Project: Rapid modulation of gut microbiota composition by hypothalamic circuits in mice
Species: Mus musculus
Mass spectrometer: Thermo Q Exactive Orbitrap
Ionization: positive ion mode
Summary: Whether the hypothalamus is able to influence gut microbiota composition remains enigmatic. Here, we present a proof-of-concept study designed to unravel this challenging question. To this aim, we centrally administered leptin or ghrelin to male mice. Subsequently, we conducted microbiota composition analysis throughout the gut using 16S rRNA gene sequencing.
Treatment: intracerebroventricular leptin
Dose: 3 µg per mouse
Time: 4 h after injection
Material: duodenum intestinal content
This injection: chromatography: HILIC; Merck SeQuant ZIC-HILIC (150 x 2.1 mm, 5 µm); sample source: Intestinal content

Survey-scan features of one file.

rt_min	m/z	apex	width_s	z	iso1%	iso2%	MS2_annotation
5.49	144.9821	2.2e6	36	-	-	-
5.55	182.1539	6.9e6	13	1	12	-	C11H20NO+
5.55	114.0662	4.5e6	23	-	-	-
5.60	316.2478	5.6e6	13	1	17	-	CAR 10:0, C17H33NO4 [M+H]+
5.60	314.2321	3.8e6	10	1	19	-	CAR 10:1, C17H31NO4 [M+H]+
5.66	146.1175	2.6e7	13	1	7	-	C7H16NO2+
5.76	533.3255	2.2e7	39	1	29	4
5.76	516.2987	3.1e6	39	1	28	3
5.87	83.0604	7.4e7	16	-	-	-
6.04	83.0603	8.3e7	13	-	-	-
6.04	514.2831	7.5e6	23	1	27	-
6.09	531.3099	4.1e7	20	1	31	-	C26H47N2O7S+
6.20	84.0807	2.6e6	26	-	-	-
6.26	300.2894	6.5e6	13	1	19	2
6.31	156.1383	8.1e6	10	1	9	-
6.37	230.1749	4.9e6	13	1	10	-	C12H24NO3+
6.37	132.1019	2.9e6	23	-	-	-
6.42	130.0863	1.2e7	13	1	7	-	C6H12NO2+
6.42	84.0637	5.6e6	13	-	-	-
6.48	260.1854	9.2e6	13	-	-	-
6.48	84.0807	3.5e6	16	-	-	-
6.48	224.0950	2.7e6	13	1	11	-	C8H18NO4S+
6.53	748.5270	2.5e6	13	1	48	-
6.59	81.0448	8.9e6	17	-	-	-
6.59	792.5529	3.0e6	13	1	51	16	PE 40:6, C45H78NO8P [M+H]+
6.59	724.5269	2.3e6	13	1	42	16	C41H75NO7P+
6.64	768.5532	9.2e6	13	1	45	14
6.70	740.5219	3.5e6	13	1	45	-	PE 36:4, C41H74NO8P [M+H]+
6.75	160.1331	2.7e6	17	1	7	-	C8H18NO2+
6.75	246.1697	2.4e6	17	1	14	-
6.75	742.5368	2.3e6	13	1	46	-
6.81	744.5530	9.6e6	13	1	45	14	C41H79NO8P+
6.81	716.5217	4.9e6	13	1	42	12	PE 34:2, C39H74NO8P [M+H]+
6.92	116.1069	1.7e7	13	-	-	-	C6H14NO+
7.03	83.0603	1.8e8	26	-	-	-
7.03	533.3255	8.4e7	26	1	30	4
7.03	232.1541	2.6e7	13	-	-	-	C11H22NO4+
7.03	516.2988	1.8e7	19	1	27	3
7.03	245.1857	1.1e7	13	1	11	-
7.03	128.1069	3.5e6	16	1	8	-
7.03	344.2539	2.3e6	20	-	-	-
7.08	498.2880	3.7e6	23	1	25	3	C26H44NO6S+
7.13	81.0448	1.3e7	20	-	-	-	C4H5N2+
7.19	330.2383	4.3e6	13	1	16	-
7.25	265.1544	3.3e6	13	-	-	-
7.30	318.1906	5.1e6	13	1	16	-	CAR 8:1;O2, C15H27NO6 [M+H]+
7.30	84.0807	4.8e6	49	1	5	-
7.30	224.0949	3.1e6	13	1	14	4
7.30	328.2225	2.3e6	13	1	16	-
7.35	83.0604	1.8e8	53	1	0	-
7.35	218.1386	1.2e8	13	1	11	1
7.35	269.0877	1.1e8	10	1	11	-
7.35	84.0637	8.7e6	62	1	2	-
7.35	138.0490	6.7e6	10	1	4	-
7.35	279.1699	5.2e6	13	1	15	-
7.35	318.2997	3.1e6	13	1	20	-
7.41	160.1331	8.8e6	10	-	-	-	C8H18NO2+
7.41	427.2910	2.8e6	16	1	23	-	C21H39N4O5+
7.52	311.1597	7.7e6	17	1	15	-
7.52	123.0552	6.9e6	52	1	6	-	Nicotinamide, C6H6N2O [M+H]+
7.52	61.0399	4.8e6	75	-	-	-
7.52	161.1072	4.5e6	10	1	11	-
7.52	84.0807	4.1e6	20	-	-	-
7.52	90.0913	4.0e6	56	-	-	-
7.52	151.0614	3.2e6	59	1	7	-	C6H7N4O+
7.52	144.9821	2.8e6	26	1	5	-
7.52	100.0756	2.7e6	20	-	-	-
7.52	130.1226	2.6e6	17	1	7	-	C7H16NO+
7.52	316.2226	2.3e6	26	-	-	-	C15H30N3O4+
7.52	362.2094	2.2e6	13	1	17	-
7.58	231.1701	1.8e7	23	1	12	1	C11H23N2O3+
7.58	549.3202	4.4e6	13	1	30	-
7.58	74.0965	2.2e6	20	-	-	-
7.58	342.2383	2.2e6	13	1	17	-	diprotin A, C17H31N3O4 [M+H]+
7.63	229.1545	3.1e7	13	1	11	-
7.63	502.2924	4.4e6	10	1	27	-
7.63	466.3289	3.2e6	10	1	26	-
7.68	263.1421	2.3e6	10	-	-	-	C11H23N2O3S+
7.74	160.1332	8.4e8	13	1	9	-	C8H18NO2+
7.74	81.0448	1.8e7	20	-	-	-
7.74	478.2924	5.7e6	13	-	-	-
7.74	114.0662	5.5e6	82	-	-	-	C4H8N3O+
7.74	151.0614	3.5e6	19	-	-	-	C6H7N4O+
7.74	521.3442	2.5e6	13	-	-	-
7.79	482.3239	3.9e7	10	1	25	-
7.79	188.1280	1.1e7	13	1	9	-	C9H18NO3+
7.79	480.3083	7.4e6	13	1	23	-	LPE 18:1, C23H46NO7P [M+H]+
7.79	130.0862	4.9e6	16	1	7	-	C6H12NO2+
7.79	144.9822	2.7e6	19	-	-	-
7.85	454.2925	2.1e7	13	1	22	-	LPE 16:0, C21H44NO7P [M+H]+
7.85	81.0448	1.6e7	13	-	-	-
7.85	196.0967	3.8e6	19	-	-	-	Tyrosine methyl ester, C10H13NO3 [M+H]+
7.95	207.1128	2.2e7	13	-	-	-	C11H15N2O2+
7.95	316.2227	4.6e6	10	1	15	-	C15H30N3O4+
7.95	90.0913	4.0e6	29	-	-	-
7.95	265.1544	3.3e6	13	-	-	-	Valylphenylalanine, C14H20N2O3 [M+H]+
7.95	132.1019	3.1e6	62	-	-	-	C6H14NO2+
7.95	328.2226	2.6e6	29	1	17	-
7.95	100.0756	2.3e6	26	1	6	-
8.01	104.0706	2.4e6	16	1	3	-
8.06	304.1751	1.2e7	10	1	15	-	CAR 7:1;O2, C14H25NO6 [M+H]+
8.06	834.5998	1.0e7	10	1	49	23	PC 40:6, C48H84NO8P [M+H]+
8.06	766.5740	5.2e6	10	1	46	-	PC O-36:5, C44H80NO7P [M+H]+
8.12	806.5688	1.9e7	13	1	49	-	PC 38:6, C46H80NO8P [M+H]+
8.12	808.5836	1.3e7	13	1	45	-
8.17	782.5694	1.1e8	13	1	48	23
8.17	810.6001	3.0e7	17	1	52	15	PC 38:4, C46H84NO8P [M+H]+
8.17	104.1069	2.4e7	10	-	-	-
8.17	780.5532	3.5e6	13	1	50	-	PC 36:5, C44H78NO8P [M+H]+
8.17	384.1145	3.3e6	13	1	14	-	C14H18N5O8+
8.23	302.2070	3.3e6	17	1	15	-	C14H28N3O4+
8.29	166.0862	2.8e8	10	1	0	-	Phenylalanine, C9H11NO2 [M+H]+
8.29	104.1069	1.3e8	10	-	-	-
8.29	81.0448	9.2e6	30	-	-	-
8.29	756.5532	4.5e6	10	1	43	-	PC 34:3, C42H78NO8P [M+H]+
8.34	758.5701	1.0e8	13	1	46	17	PC 34:2, C42H80NO8P [M+H]+
8.34	120.0807	4.7e7	10	1	8	-	C8H10N+
8.34	786.6012	4.3e7	20	1	47	17	PC 36:2, C44H84NO8P [M+H]+
8.34	176.1134	1.4e7	10	-	-	-
8.34	166.0801	2.4e6	13	-	-	-
8.34	129.1046	2.1e6	10	-	-	-
8.39	84.2841	4.0e6	10	-	-	-
8.45	105.1040	4.3e6	13	-	-	-
8.45	104.1351	3.5e6	16	-	-	-
8.45	104.0778	3.0e6	13	-	-	-
8.50	105.1102	8.6e7	10	1	2	-
8.50	104.1106	1.1e7	16	-	-	-
8.50	104.1096	8.0e6	13	-	-	-
8.50	104.1030	6.7e6	13	-	-	-
8.50	104.1019	4.8e6	13	-	-	-
8.50	332.2183	4.3e6	13	1	14	-
8.50	104.0787	4.0e6	13	-	-	-
8.50	133.0989	3.8e6	16	-	-	-
8.50	106.1111	3.5e6	13	-	-	-
8.50	60.0810	3.0e6	13	-	-	-
8.50	104.1361	2.8e6	19	-	-	-
8.50	104.1126	2.4e6	19	-	-	-
8.50	104.1116	2.2e6	19	-	-	-
8.56	132.1019	1.6e9	13	1	1	-	C6H14NO2+
8.56	133.1051	1.1e8	13	1	7	-
8.56	139.1189	6.9e7	13	-	-	-
8.56	86.0964	5.2e7	13	1	5	-
8.56	373.2442	2.5e6	13	1	18	-
8.56	263.1388	2.3e6	16	1	22	-
8.61	204.1229	1.1e8	13	1	9	1	Acetylcarnitine, C9H17NO4 [M+H]+
8.61	114.0662	7.8e7	13	-	-	-
8.61	366.2018	4.8e6	13	-	-	-
8.61	237.1231	4.0e6	10	-	-	-	C12H17N2O3+
8.61	159.1126	3.9e6	13	-	-	-	C7H15N2O2+
8.61	288.1916	3.3e6	19	1	18	-
8.61	385.2443	2.2e6	16	1	19	-
8.66	146.1175	1.0e8	16	1	8	-	C7H16NO2+
8.66	81.0447	1.8e7	19	1	5	2
8.66	130.0863	8.2e6	13	-	-	-	C6H12NO2+
8.66	95.0604	7.7e6	65	-	-	-	C5H7N2+
8.66	555.3095	3.8e6	19	-	-	-
8.66	160.1331	3.8e6	16	-	-	-	C8H18NO2+
8.66	813.6830	2.2e6	10	1	51	-	SM 42:2;O2, C47H93N2O6P [M+H]+
8.72	203.1389	3.4e7	13	1	8	-
8.72	229.1544	7.1e6	16	1	12	-
8.72	237.0866	3.8e6	10	-	-	-	C11H13N2O4+
8.72	300.1913	2.2e6	16	-	-	-	C14H26N3O4+
8.77	703.5746	9.6e7	10	1	41	9
8.77	262.1645	7.7e6	13	1	13	-	CAR 5:0;O, C12H23NO5 [M+H]+
8.77	138.1156	3.9e6	13	-	-	-
8.77	92.1102	3.2e6	13	-	-	-
8.77	345.2127	2.2e6	13	-	-	-	C15H29N4O5+
8.82	689.5585	7.4e6	13	1	41	10
8.82	90.0549	2.8e6	23	-	-	-
8.88	205.0972	2.2e8	13	1	12	-	Tryptophan, C11H12N2O2 [M+H]+
8.88	83.0604	1.1e8	23	1	0	-
8.88	188.0706	5.1e7	13	-	-	-
8.88	544.3396	2.8e7	10	1	28	-	LPC 20:4, C28H50NO7P [M+H]+
8.88	130.0863	9.6e6	10	1	6	16
8.88	568.3393	6.1e6	13	-	-	-	LPC 22:6, C30H50NO7P [M+H]+
8.88	237.1231	5.2e6	10	1	11	-
8.88	416.2498	4.9e6	10	1	18	-
8.88	233.1494	4.0e6	20	1	10	-
8.93	520.3398	6.7e7	10	1	29	-
8.93	248.1490	2.7e7	13	1	12	-	CAR 4:0;O, C11H21NO5 [M+H]+
8.93	81.0448	1.8e7	20	-	-	-	C4H5N2+
8.93	90.0913	1.5e7	16	1	4	-
8.99	104.1070	8.0e7	16	-	-	-	C5H14NO+
9.04	524.3710	7.9e7	13	1	29	5
9.04	522.3557	1.4e7	16	1	28	-
9.04	613.2816	5.8e6	13	1	30	8
9.04	510.3551	2.2e6	10	-	-	-
9.10	496.3400	2.8e8	13	1	27	4	LPC 16:0, C24H50NO7P [M+H]+
9.10	118.0862	7.9e6	13	-	-	-
9.10	494.3240	7.0e6	10	1	28	-
9.10	103.0866	3.7e6	13	-	-	-	C4H11N2O+
9.15	150.0584	1.6e8	13	1	7	4	Methionine, C5H11NO2S [M+H]+
9.15	156.0720	2.2e7	13	-	-	-
9.15	133.0318	1.2e7	13	-	-	-	C5H9O2S+
9.15	172.0967	3.7e6	13	-	-	-
9.20	143.1179	8.3e6	19	-	-	-	C7H15N2O+
9.26	120.1019	1.8e8	13	1	0	-
9.26	121.1052	1.0e7	13	1	2	-
9.26	102.0914	9.0e6	13	1	6	-
9.31	162.1124	2.5e8	10	1	7	-	C7H16NO3+
9.36	244.0926	1.5e7	13	-	-	-
9.36	112.0505	7.6e6	13	-	-	-
9.36	261.1442	3.6e6	19	1	12	-	C11H21N2O5+
9.36	141.1134	2.9e6	16	-	-	-
9.47	146.0924	3.0e7	13	-	-	-	4-guanidinobutanoic acid, C5H11N3O2 [M+H]+
9.47	189.1233	1.9e7	16	1	8	-	C8H17N2O3+
9.47	375.2234	7.4e6	13	1	18	-
9.47	334.1856	3.5e6	13	-	-	-	C15H28NO7+
9.53	104.1070	1.4e7	26	1	5	-	C5H14NO [M]+
9.53	223.1075	7.1e6	13	1	11	-
9.58	76.0757	7.7e6	10	1	7	-
9.58	248.1489	7.4e6	23	1	12	1	CAR 4:0;O, C11H21NO5 [M+H]+
9.63	118.0862	8.6e8	13	1	0	-
9.63	124.1000	5.7e7	13	-	-	-
9.63	177.1021	5.2e7	13	-	-	-
9.63	119.0895	5.0e7	13	1	2	-
9.63	81.0447	1.6e7	26	-	-	-
9.63	387.2232	2.8e6	16	1	22	-	C17H31N4O6+
9.63	73.0842	2.3e6	13	-	-	-
9.63	123.0965	2.2e6	13	-	-	-
9.69	83.0604	8.6e7	36	-	-	-
9.69	233.1493	3.7e6	13	1	10	-
9.74	219.1338	1.8e7	13	1	10	-	C9H19N2O4+
9.74	345.2128	1.3e7	10	1	14	-
9.74	260.1602	9.2e6	13	1	13	-	C11H22N3O4+
9.74	246.1446	6.7e6	13	-	-	-	C10H20N3O4+
9.74	316.1863	2.3e6	13	1	15	-
9.79	253.1180	4.6e6	10	1	12	-	C12H17N2O4+
9.79	221.0953	2.9e6	19	1	6	4	C8H17N2O3S+
9.79	280.1289	2.2e6	13	-	-	-	C13H18N3O4+
9.85	162.1124	2.7e7	10	1	8	-
9.85	189.1232	1.5e7	13	1	8	-
9.85	157.0971	5.3e6	13	-	-	-	C7H13N2O2+
9.85	141.1134	4.9e6	19	1	7	-
9.85	158.1175	2.3e6	13	-	-	-
9.90	182.0812	2.9e8	10	1	10	-	Tyrosine, C9H11NO3 [M+H]+
9.90	83.0604	8.0e7	29	-	-	-
9.90	136.0757	2.4e7	10	-	-	-	C8H10NO+
9.90	165.0546	2.1e7	10	-	-	-	C9H9O3+
9.90	192.1082	1.5e7	10	-	-	-
9.90	131.0815	1.0e7	13	-	-	-	C5H11N2O2+
9.90	123.0440	8.4e6	10	-	-	-
9.90	120.1018	6.4e6	19	1	5	-
9.90	90.0913	4.5e6	35	-	-	-
9.90	245.1605	2.3e6	13	-	-	-	C10H21N4O3+
9.96	81.0448	1.9e7	35	1	5	-
10.01	118.0793	3.2e6	13	-	-	-
10.01	130.0862	3.1e6	16	-	-	-
10.06	118.0862	2.1e9	13	1	0	-
10.06	119.0895	1.2e8	13	1	2	-
10.06	235.1650	1.1e8	13	1	10	-
10.06	138.0549	1.3e7	13	1	7	-	C7H8NO2+
10.06	144.1018	8.7e6	13	1	6	-
10.11	70.0652	2.8e6	19	-	-	-
10.22	116.0707	6.2e8	13	1	6	-	C5H10NO2+
10.22	122.0843	9.7e7	13	-	-	-
10.22	81.0448	1.8e7	22	-	-	-
10.22	72.0808	1.1e7	13	-	-	-
10.22	139.1190	1.0e7	16	-	-	-
10.22	231.1337	3.2e6	9	-	-	-	C10H19N2O4+
10.22	121.0809	3.1e6	13	-	-	-
10.27	141.1134	4.2e6	13	-	-	-
10.33	104.0706	4.8e7	13	1	5	-	C4H10NO2+
10.33	90.0914	5.0e6	13	-	-	-
10.33	87.0441	3.5e6	10	-	-	-
10.43	124.1000	1.1e7	25	-	-	-
10.43	255.0972	8.5e6	13	-	-	-	Nicotinamide riboside, C11H15N2O5 [M]+
10.43	175.1076	5.4e6	13	-	-	-	Gly-Val, C7H14N2O3 [M+H]+
10.43	123.0553	4.8e6	16	1	9	-	C6H7N2O+
10.43	262.1283	2.9e6	13	-	-	-	CAR 4:1;O2, C11H19NO6 [M+H]+
10.48	132.1019	2.9e8	22	1	7	-	C6H14NO2+
10.48	83.0604	8.5e7	38	1	5	-
10.48	166.0862	4.4e7	67	1	10	-	Phenylalanine, C9H11NO2 [M+H]+
10.48	81.0448	2.2e7	38	1	5	1
10.48	150.0583	2.2e7	57	-	-	-	Methionine, C5H11NO2S [M+H]+
10.48	139.1190	1.5e7	19	-	-	-
10.48	95.0604	8.6e6	70	1	6	-	C5H7N2+
10.48	368.0941	6.6e6	9	-	-	-
10.48	90.0913	5.5e6	54	-	-	-
10.48	151.0614	5.0e6	128	1	7	3	C6H7N4O+
10.48	141.1135	4.4e6	19	1	6	-
10.48	311.0725	4.2e6	13	-	-	-	C10H19N2O5S2+
10.48	138.0549	3.7e6	9	-	-	-	C7H8NO2+
10.48	70.0652	2.8e6	25	-	-	-
10.48	79.9897	2.2e6	13	-	-	-
10.48	134.0811	2.2e6	19	1	5	-
10.54	127.1230	1.0e7	13	1	6	-	C7H15N2+
10.54	156.0721	2.7e6	54	-	-	-
10.59	162.1125	9.9e8	22	1	7	1	C7H16NO3+
10.59	84.9112	2.1e7	10	-	-	-
10.59	125.9378	1.8e7	10	-	-	-
10.59	79.9896	1.6e7	10	-	-	-
10.59	122.0844	1.2e7	41	-	-	-
10.59	72.0809	9.3e6	13	1	5	-
10.59	86.9086	8.5e6	10	-	-	-
10.59	120.0808	8.1e6	57	1	9	-	C8H10N+
10.59	86.0964	8.0e6	25	-	-	-	C5H12N+
10.59	127.9352	7.4e6	10	-	-	-
10.59	117.0741	5.1e6	22	-	-	-
10.59	163.1097	3.9e6	22	-	-	-
10.59	62.0603	2.8e6	16	-	-	-
10.59	176.1134	2.3e6	64	-	-	-
10.64	81.9878	9.0e6	10	1	6	-
10.64	162.1057	6.4e6	22	-	-	-
10.64	162.1182	4.9e6	19	-	-	-
10.70	200.0683	3.1e7	13	1	7	7
10.80	122.9245	5.6e7	19	1	1	16
10.80	206.8858	2.1e7	19	1	2	21
10.80	290.8469	1.2e7	13	-	-	-
10.80	292.8449	3.4e6	16	-	-	-
10.80	374.8082	2.8e6	16	-	-	-
10.80	187.1076	2.2e6	13	-	-	-	C8H15N2O3+
10.85	79.9897	2.2e8	13	1	3	11
10.91	201.9337	1.8e7	10	-	-	-
10.91	203.9321	2.3e6	10	-	-	-
10.96	126.0220	2.8e8	13	-	-	-
10.96	143.0485	5.0e7	13	-	-	-
10.96	163.9777	4.7e7	13	-	-	-
10.96	128.0177	1.2e7	13	-	-	-
10.96	167.0484	1.1e7	10	-	-	-	C4H11N2O3S+
10.96	104.0706	4.5e6	29	-	-	-	C4H10NO2+
11.02	83.0604	6.8e7	32	-	-	-
11.02	139.1190	4.7e6	25	-	-	-
11.07	81.0448	2.0e7	58	-	-	-	C4H5N2+
11.07	132.0656	6.4e6	13	-	-	-
11.07	229.1545	3.0e6	16	1	11	-
11.12	64.0160	2.1e6	25	-	-	-
11.18	120.0655	9.7e7	19	1	5	1	C4H10NO3+
11.18	118.0862	2.7e7	29	-	-	-
11.18	94.0620	1.4e7	13	-	-	-
11.18	130.0863	5.6e6	19	1	7	102
11.18	217.1182	5.0e6	10	-	-	-	C9H17N2O4+
11.18	91.0519	3.9e6	16	-	-	-
11.18	102.0549	3.4e6	16	-	-	-
11.18	90.0575	3.1e6	16	-	-	-
11.18	90.0778	3.1e6	13	-	-	-
11.18	74.0601	3.0e6	25	1	5	-
11.18	213.1232	2.5e6	16	-	-	-	C10H17N2O3+
11.23	90.0550	9.9e8	13	1	3	-
11.23	131.0816	5.1e6	13	-	-	-
11.23	217.1545	4.7e6	9	-	-	-
11.28	132.0768	1.7e9	13	1	0	-
11.28	263.1459	1.1e8	13	1	8	-	C8H19N6O4+
11.28	133.0800	7.7e7	13	1	1	-
11.28	133.0738	1.9e7	13	1	4	-
11.28	170.0325	3.6e6	13	-	-	-
11.33	154.0586	5.9e6	16	-	-	-
11.33	241.1544	2.8e6	25	1	14	-	C12H21N2O3+
11.38	95.0604	8.2e6	80	-	-	-	C5H7N2+
11.38	79.9897	3.9e6	16	-	-	-
11.38	144.1018	3.7e6	13	-	-	-	C7H14NO2+
11.38	189.1233	3.4e6	13	-	-	-
11.44	83.0604	6.9e7	32	-	-	-
11.44	110.0271	2.0e7	13	-	-	-
11.44	161.0920	1.4e7	13	-	-	-	C6H13N2O3+
11.44	64.0160	6.0e6	10	-	-	-
11.44	105.0419	3.9e6	16	-	-	-	C4H6N2Na+
11.49	148.0605	8.6e7	10	1	5	-	C5H9NO4 [M+H]+
11.49	130.0499	6.8e6	10	-	-	-
11.49	173.0921	5.4e6	10	-	-	-	C7H13N2O3+
11.55	192.0243	1.7e7	10	-	-	-
11.55	214.0062	7.9e6	10	-	-	-
11.55	265.1115	7.8e6	13	1	10	4	Thiamine, C12H17N4OS [M]+
11.55	133.1052	2.6e6	45	1	4	-
11.60	64.0160	1.9e8	16	1	3	-
11.60	105.0424	1.5e8	19	-	-	-	C4H6N2Na+
11.60	308.0908	5.7e6	13	1	11	-
11.60	330.0727	5.3e6	13	-	-	-
11.60	352.0546	4.3e6	10	-	-	-
11.60	374.0366	4.2e6	10	-	-	-
11.60	442.0241	2.2e6	10	-	-	-
11.65	158.9641	9.4e7	16	1	2	1
11.65	226.9514	8.5e7	16	1	3	1
11.65	294.9387	3.2e7	16	1	5	1
11.65	362.9261	1.9e7	16	1	6	2
11.65	430.9136	1.4e7	16	1	6	3
11.65	498.9012	8.2e6	16	1	8	3
11.65	566.8885	5.0e6	16	1	9	-
11.65	634.8759	3.5e6	13	1	10	-
11.65	172.9797	2.8e6	16	1	4	-
11.65	136.0482	2.6e6	35	-	-	-
11.76	231.1702	3.2e6	13	-	-	-
11.81	191.0403	7.0e6	10	-	-	-
11.87	147.0764	1.5e7	13	1	5	-	C5H11N2O3+
11.87	120.0032	8.5e6	13	-	-	-
11.92	76.0394	8.3e7	19	-	-	-
12.03	133.0608	3.8e7	13	1	4	-
12.03	106.0499	2.4e7	19	1	3	-
12.03	116.0706	9.7e6	80	-	-	-
12.08	106.0500	2.2e7	26	1	3	-
12.08	81.0448	2.0e7	67	-	-	-	C4H5N2+
12.08	134.0448	9.0e6	13	1	4	-	C4H7NO4 [M+H]+
12.08	132.0769	5.6e6	26	1	4	-
12.19	81.0449	1.4e7	13	-	-	-
12.29	361.1827	7.1e6	13	1	12	-	C13H25N6O6+
12.46	177.0870	3.3e6	19	1	6	-
12.51	74.0601	2.7e6	45	-	-	-
12.51	104.0706	2.5e6	16	-	-	-
12.56	83.0604	6.2e7	32	-	-	-
12.56	176.1030	2.0e7	10	1	6	-	Citrulline, C6H13N3O3 [M+H]+
